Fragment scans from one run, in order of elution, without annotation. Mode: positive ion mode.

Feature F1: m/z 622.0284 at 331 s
strong (>30%): 622.033
medium (5-30%): 121.065 135.003 185.027 214.040 241.200 247.936 251.176 269.932 289.944 304.980 411.976 413.980 414.874 420.809 475.994 477.984 539.994 540.028 560.963 574.168 580.966

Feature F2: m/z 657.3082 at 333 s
strong (>30%): 657.308
medium (5-30%): 227.088 245.139 413.181 414.185 453.207
weak (<5%): 169.077 187.094 189.130 226.956 227.130 229.097 244.825 246.141 270.978 317.044 336.987 348.893 361.049 367.926 413.129 539.784

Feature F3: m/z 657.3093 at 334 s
strong (>30%): 657.306
medium (5-30%): 169.083 245.137 267.117 337.107 413.189 414.178 453.203
weak (<5%): 86.067 90.977 129.056 224.946 226.958 227.099 256.903 279.025 403.073 431.825 547.862 554.750 558.855 561.276

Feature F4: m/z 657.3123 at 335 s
strong (>30%): 657.311
medium (5-30%): 187.097 245.141 413.181 414.188 453.212
weak (<5%): 169.090 170.880 227.092 267.122 337.104 338.106 360.120 380.966 413.116 454.214 475.497 492.514 550.826 578.934 596.938 654.337

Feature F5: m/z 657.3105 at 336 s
strong (>30%): 657.315
medium (5-30%): 187.103 337.110 339.117 413.178 453.205
weak (<5%): 115.960 129.063 164.927 188.103 227.094 245.142 325.021 328.262 351.190 376.185 403.074 413.960 414.178 454.207 561.287 619.323

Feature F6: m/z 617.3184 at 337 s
strong (>30%): 187.097 540.013 617.315
medium (5-30%): 170.088 227.135 246.913 247.946 251.074 288.927 289.945 318.127 350.141 355.177 357.816 374.202 403.966 454.898 468.035 480.991 540.196 558.041 559.274

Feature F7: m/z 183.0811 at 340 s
strong (>30%): 183.082
medium (5-30%): 105.032 123.084 127.960 131.978 141.956 153.905 159.971 161.030
weak (<5%): 118.043 137.968 159.921 165.072 169.020

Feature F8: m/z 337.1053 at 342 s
strong (>30%): 337.105
medium (5-30%): 87.038 135.009 294.973 296.898 320.146 325.088
weak (<5%): 135.111 149.015 183.106 186.920 286.073 291.125 295.974 314.925 335.089 335.202

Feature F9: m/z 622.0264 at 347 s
strong (>30%): 622.031
medium (5-30%): 232.922 243.940 253.944 313.117 331.954 342.158 343.088 379.015 394.957 398.085 411.062 414.957 416.995 433.921 466.144 477.986 506.895 511.587 539.999 541.008 560.158

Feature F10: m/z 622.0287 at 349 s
strong (>30%): 622.028
medium (5-30%): 85.025 266.940 271.926 288.924 290.924 372.896 477.983 494.922 531.760 540.012 557.999 599.023
weak (<5%): 346.061 353.225 375.099 391.972 466.832 475.992 532.877 586.900 590.981

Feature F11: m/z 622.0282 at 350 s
strong (>30%): 622.031
medium (5-30%): 132.992 136.001 203.987 214.906 246.926 269.001 287.952 289.944 329.946 338.111 339.219 351.964 374.902 451.802 475.982 526.995 540.045 558.889 562.967 574.056 619.135

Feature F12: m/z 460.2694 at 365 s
strong (>30%): 119.085 135.082 415.211 460.267
medium (5-30%): 120.090 129.053 147.066 281.140 282.141 416.215
weak (<5%): 112.931 117.073 120.070 133.068 136.083 151.073 281.085

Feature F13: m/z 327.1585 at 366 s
strong (>30%): 239.069 327.162
medium (5-30%): 109.059 148.118 155.089 183.042 184.082 213.052 226.900 234.932 253.129 255.064 259.094 267.098 268.077 271.092 273.117 285.107 292.328 296.927 297.095 321.062

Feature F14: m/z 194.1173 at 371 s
strong (>30%): 135.040 152.028 159.121 167.050 170.041 170.978 175.146
medium (5-30%): 89.060 141.959 153.003 161.037 166.098 170.121

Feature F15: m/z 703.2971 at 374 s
strong (>30%): 699.364 700.362 703.299
medium (5-30%): 485.162 497.178 498.189 499.191 537.305 538.321 556.205 629.233 657.257 658.266 659.263 660.253 685.284 700.280 701.362
weak (<5%): 526.192 558.216 576.208 674.267

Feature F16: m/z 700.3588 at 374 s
strong (>30%): 700.361
medium (5-30%): 421.132 483.158 484.162 497.177 498.186 524.164 528.160 537.300 538.319 556.202 631.223 655.296 657.249 658.264 659.239 685.275
weak (<5%): 354.262 469.138 589.192 629.222 697.339

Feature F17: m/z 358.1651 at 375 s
strong (>30%): 156.036 358.169
medium (5-30%): 95.078 110.975 126.020 131.001 147.029 149.012 158.998 163.075 164.903 167.017 170.997 177.004 191.020 209.027 225.032 228.051 263.240 306.135 341.252 344.080

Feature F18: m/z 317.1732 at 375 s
strong (>30%): 149.061 317.173
medium (5-30%): 105.017 207.116 229.050 229.083 259.091 269.936 276.843 292.886 300.945

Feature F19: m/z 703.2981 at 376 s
strong (>30%): 703.296
medium (5-30%): 498.151 498.193 516.202 526.210 557.199 577.768 593.351 657.257 657.297 658.266 659.248 685.271 699.344 700.334 700.371
weak (<5%): 337.120 496.797 527.819 643.979 660.279 686.316

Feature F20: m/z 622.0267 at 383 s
strong (>30%): 622.028
medium (5-30%): 125.992 200.963 208.979 254.078 268.946 276.941 282.912 283.073 333.017 343.139 349.968 366.107 413.965 550.764 557.047 558.770 579.033 619.233
weak (<5%): 534.083 558.015 573.947

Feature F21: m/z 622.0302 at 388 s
strong (>30%): 622.032
medium (5-30%): 142.943 149.007 289.910 297.965 337.094 355.189 477.978 527.910 540.002 619.373
weak (<5%): 153.049 228.930 246.926 343.039 452.113 495.365 507.250 515.043 532.770 566.565 578.912

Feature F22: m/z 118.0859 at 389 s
strong (>30%): 118.085
medium (5-30%): 116.969 117.074 118.122
weak (<5%): 117.981

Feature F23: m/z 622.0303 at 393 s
strong (>30%): 283.018 619.282 622.028
medium (5-30%): 111.044 115.036 215.131 270.920 287.960 291.936 292.988 337.273 430.866 454.982 510.897 530.949 539.983 553.292 620.298
weak (<5%): 107.087 365.204 393.973 421.132

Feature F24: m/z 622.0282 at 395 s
strong (>30%): 619.284 622.032
medium (5-30%): 115.023 218.194 283.016 292.913 309.000 337.208 353.956 361.223 366.134 393.973 475.991 499.168 503.042 518.701 539.993 548.357 582.889 612.882 619.126 620.297

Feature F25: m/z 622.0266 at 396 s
strong (>30%): 622.031
medium (5-30%): 97.998 120.999 177.929 184.956 204.971 230.926 247.931 248.922 265.128 268.985 289.942 321.145 364.852 371.978 443.009 457.130 485.085 540.008 552.892 558.032 619.282

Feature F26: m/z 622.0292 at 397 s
strong (>30%): 622.029
medium (5-30%): 177.127 248.898 311.943 327.165 333.196 337.096 337.269 340.899 351.031 351.957 367.133 413.979 457.954 477.986 573.154
weak (<5%): 148.975 204.974 352.909 393.300 423.271 540.005

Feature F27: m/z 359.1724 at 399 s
strong (>30%): 359.174
medium (5-30%): 98.977 131.002 147.035 149.003 152.027 156.042 162.923 165.043 185.196 189.045 191.041 220.938 228.069 237.065 278.906 279.040 288.917 312.006 329.367 330.141 344.089

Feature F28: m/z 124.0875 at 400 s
strong (>30%): 124.086
weak (<5%): 84.956

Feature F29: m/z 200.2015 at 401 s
strong (>30%): 200.203
medium (5-30%): 88.076 116.086 116.108 156.024 176.982
weak (<5%): 96.088 143.071 167.036 177.972 194.048

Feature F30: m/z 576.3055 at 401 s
strong (>30%): 187.096 227.127 559.274 576.302
medium (5-30%): 147.063 169.080 188.099 229.081 262.986 263.081 285.018 302.197 337.116 349.146 350.150 355.141 373.177 394.826 472.241 502.803 538.487 543.205

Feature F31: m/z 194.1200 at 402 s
strong (>30%): 194.117
medium (5-30%): 83.062 152.023 161.037 164.042 168.907 170.040 179.052 179.981 182.055

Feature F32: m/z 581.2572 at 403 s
strong (>30%): 581.253
medium (5-30%): 133.104 207.101 221.054 224.938 253.070 269.077 303.011 306.924 337.103 340.893 355.142 358.377 413.173 435.198 448.225 451.484 487.017 489.149 515.780 558.151 576.990

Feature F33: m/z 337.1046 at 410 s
strong (>30%): 337.103
medium (5-30%): 151.099 165.053 234.098 270.007 288.147 308.065
weak (<5%): 189.898 196.980 219.984 226.981 259.098 293.096 295.061 311.136 314.920 335.123

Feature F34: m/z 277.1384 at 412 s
strong (>30%): 149.014 156.038 277.141
medium (5-30%): 81.070 93.069 97.006 105.027 105.069 130.996 147.029 196.112 203.015 206.988 212.968 213.926 217.039 223.075 229.895 236.075 251.874 259.074 268.068

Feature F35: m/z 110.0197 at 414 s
strong (>30%): 87.004 96.011 105.018
medium (5-30%): 97.026 98.016 108.018

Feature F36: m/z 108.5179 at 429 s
strong (>30%): 87.004 96.009 105.014
medium (5-30%): 78.000

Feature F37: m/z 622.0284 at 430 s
strong (>30%): 622.031
medium (5-30%): 128.956 169.007 268.891 283.077 300.015 308.082 370.935 558.031 558.980 569.327 591.060
weak (<5%): 249.037 290.923 345.826 349.981 352.021 357.228 455.840 537.637 606.858 620.207

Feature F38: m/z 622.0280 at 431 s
strong (>30%): 622.028
medium (5-30%): 90.984 123.117 180.931 228.902 254.940 256.028 320.959 324.951 366.075 366.130 393.956 413.983 496.833 539.965 558.004 561.010 596.923 615.088
weak (<5%): 127.035 225.983 233.000

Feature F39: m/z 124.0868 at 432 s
strong (>30%): 124.088
medium (5-30%): 123.026 123.056 124.039
weak (<5%): 123.093

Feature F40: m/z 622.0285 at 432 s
strong (>30%): 622.030
medium (5-30%): 226.976 245.939 267.941 274.934 292.005 331.942 333.949 337.109 373.935 396.896 399.095 411.980 414.994 430.855 540.017 544.087 558.023 559.013 562.537 562.954 581.079

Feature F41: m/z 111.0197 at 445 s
strong (>30%): 87.003 96.011 97.009 97.026 99.013
medium (5-30%): 109.021

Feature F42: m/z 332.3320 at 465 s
strong (>30%): 119.086 149.058 332.333
medium (5-30%): 118.076 120.089 150.058 212.233 214.255 285.091 285.173 303.089 307.024
weak (<5%): 80.949 119.063 172.954 175.079 277.142 284.860 304.040 307.222 321.096 326.099

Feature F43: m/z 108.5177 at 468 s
strong (>30%): 86.970 87.008 96.010 105.005

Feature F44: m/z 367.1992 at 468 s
strong (>30%): 367.194
medium (5-30%): 98.982 167.145 255.075 256.075 259.099 268.981 277.891 290.038 319.031 322.126 333.932 346.705 361.175 365.138 365.247
weak (<5%): 211.076 322.276

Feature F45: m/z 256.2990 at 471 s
strong (>30%): 205.051 217.050 229.049
medium (5-30%): 85.101 155.974 171.082 174.032 183.133 189.056 196.989 197.098 201.067 213.831 213.916 215.112 227.073 230.066 232.930 234.931 244.085 252.949 253.828

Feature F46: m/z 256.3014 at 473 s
strong (>30%): 107.083 134.035 151.041 159.015 189.057 201.056 205.053 217.044 227.067 229.048 244.071
medium (5-30%): 133.064 135.115 171.077 174.030 187.043 188.087 215.033 217.086 243.061

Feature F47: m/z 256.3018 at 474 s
strong (>30%): 202.026 229.050
medium (5-30%): 84.959 134.042 143.995 161.063 169.026 188.953 189.056 202.085 205.050 205.074 215.073 216.035 216.153 217.051 227.075 232.045 233.057 237.228 244.076 246.101

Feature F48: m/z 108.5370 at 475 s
strong (>30%): 87.004 96.009 98.011
medium (5-30%): 103.016 104.006

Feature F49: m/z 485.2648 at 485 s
strong (>30%): 148.997 485.270
medium (5-30%): 89.057 109.101 123.118 138.138 166.998 179.145 223.002 253.969 288.938 303.247 331.905 337.274 338.283 341.300 363.002 400.195 415.856 425.828 437.785 452.212

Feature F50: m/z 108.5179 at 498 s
strong (>30%): 87.004 98.016 104.094 105.001

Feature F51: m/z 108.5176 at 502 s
strong (>30%): 87.007 95.011 96.010 98.015

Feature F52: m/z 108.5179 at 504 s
strong (>30%): 96.011 104.015
medium (5-30%): 85.008 87.004 98.018

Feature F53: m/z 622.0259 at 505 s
strong (>30%): 622.033
medium (5-30%): 107.964 204.968 254.931 259.098 290.929 302.902 304.896 329.950 330.001 348.965 350.880 353.193 410.089 434.960 500.851 514.764 540.008 548.773 558.027 619.373 619.445

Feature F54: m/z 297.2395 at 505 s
strong (>30%): 297.240
medium (5-30%): 85.103 101.069 137.127 155.165 163.152 175.048 183.180 184.003 209.157 214.918 231.103 237.102 250.937 258.976 268.722 268.953 293.846
weak (<5%): 160.037 171.038 231.064 253.239

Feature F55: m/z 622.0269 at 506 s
strong (>30%): 622.031
medium (5-30%): 180.894 229.954 274.932 285.960 290.929 290.987 297.236 307.954 339.122 362.213 367.196 379.031 410.902 418.815 486.997 494.281 532.742 540.007 540.992 580.532 619.431

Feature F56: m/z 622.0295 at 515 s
strong (>30%): 622.035
medium (5-30%): 164.924 185.012 189.056 232.931 244.834 281.098 291.938 297.251 409.449 435.991 455.982 457.993 467.182 519.993 540.004 545.227 546.035 554.860 572.951 619.431 620.448

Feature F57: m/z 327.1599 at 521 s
strong (>30%): 102.970 141.074 155.017 172.039 183.080 185.057 203.031 204.046 205.993 225.086 230.058 239.066 240.064 241.044 264.082 266.840 267.094 269.126 271.094 285.104 297.105 311.003

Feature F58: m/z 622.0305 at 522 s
strong (>30%): 622.026
medium (5-30%): 124.081 254.929 267.932 277.142 292.935 380.354 386.047 392.013 395.971 414.976 419.135 475.035 499.310 534.855 540.004 551.982 563.745 601.406 619.309 619.440 620.157

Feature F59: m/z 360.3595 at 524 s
strong (>30%): 119.084 163.076 240.270 338.393 341.015
medium (5-30%): 90.977 120.087 120.924 169.993 176.905 190.967 206.125 211.069 241.279 247.108 250.985 255.258 285.978 327.254 331.056 338.989

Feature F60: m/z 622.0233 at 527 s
strong (>30%): 619.446 622.026
medium (5-30%): 152.061 173.099 245.935 252.873 291.933 311.941 353.927 455.984 464.258 468.702 483.265 484.732 528.477 539.988 541.497 578.353 579.169 594.490 619.048 620.437

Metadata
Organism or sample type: Citrus sinensis
Mass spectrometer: maXis 4G
Preparation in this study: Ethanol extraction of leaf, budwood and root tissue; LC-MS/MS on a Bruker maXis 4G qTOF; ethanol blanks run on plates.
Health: Sick
Extract: ethanol
Material: Budwood
Strain: Valencia scion
Genotype: rootstock Swingle
Disease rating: 4
Setting: orchard grove
Project: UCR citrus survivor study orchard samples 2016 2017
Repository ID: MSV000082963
